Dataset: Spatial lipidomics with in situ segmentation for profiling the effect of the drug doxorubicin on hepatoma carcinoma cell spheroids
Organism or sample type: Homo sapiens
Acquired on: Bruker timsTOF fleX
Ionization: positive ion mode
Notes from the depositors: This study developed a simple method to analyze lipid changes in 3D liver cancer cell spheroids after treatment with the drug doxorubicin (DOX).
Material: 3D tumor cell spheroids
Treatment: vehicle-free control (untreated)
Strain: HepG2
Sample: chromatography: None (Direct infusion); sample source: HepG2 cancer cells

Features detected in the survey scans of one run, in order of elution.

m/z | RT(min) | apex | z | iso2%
810.587 | 8.97 | 4.2e3 | 1 | 21
780.542 | 8.97 | 3.7e3 | 1 | -
706.529 | 8.98 | 7.0e3 | - | -
273.036 | 8.98 | 8.3e3 | 1 | -
283.066 | 8.98 | 4.1e3 | 1 | -
273.036 | 8.98 | 1.4e4 | 1 | -
361.967 | 8.98 | 5.7e3 | 1 | -
734.559 | 8.99 | 7.1e3 | 1 | 10
756.541 | 8.99 | 5.2e3 | 1 | -
728.511 | 9.02 | 4.4e3 | 1 | -
733.548 | 9.02 | 3.6e3 | - | -
808.572 | 9.02 | 4.3e3 | - | -
283.065 | 9.03 | 3.7e3 | - | -
760.575 | 9.04 | 1.1e4 | 1 | -
732.544 | 9.04 | 8.6e3 | 1 | -
786.590 | 9.04 | 4.7e3 | 1 | -
758.560 | 9.04 | 3.9e3 | 1 | -
395.111 | 9.04 | 8.2e3 | 1 | -
361.967 | 9.04 | 4.0e3 | 1 | -
273.035 | 9.04 | 1.8e4 | - | -
395.111 | 9.06 | 7.6e3 | 1 | -
361.967 | 9.07 | 8.5e3 | 1 | 8
344.965 | 9.07 | 3.5e3 | 1 | -
433.233 | 9.07 | 4.1e3 | 1 | 12
283.056 | 9.07 | 4.8e3 | 1 | -
357.973 | 9.07 | 3.9e3 | 1 | -
333.014 | 9.07 | 3.8e3 | 1 | -
247.085 | 9.07 | 3.6e3 | 1 | -
457.014 | 9.08 | 4.3e3 | - | -
311.240 | 9.09 | 4.0e3 | 1 | -
283.066 | 9.09 | 3.5e3 | 1 | 8
457.014 | 9.09 | 3.8e3 | - | -
786.590 | 9.09 | 5.8e3 | 1 | -
758.559 | 9.10 | 5.3e3 | - | -
395.111 | 9.10 | 7.0e3 | 1 | 4
261.084 | 9.11 | 4.1e3 | - | -
760.575 | 9.12 | 1.6e4 | - | -
732.544 | 9.12 | 1.1e4 | - | -
808.572 | 9.12 | 3.9e3 | - | -
810.587 | 9.12 | 3.7e3 | - | -
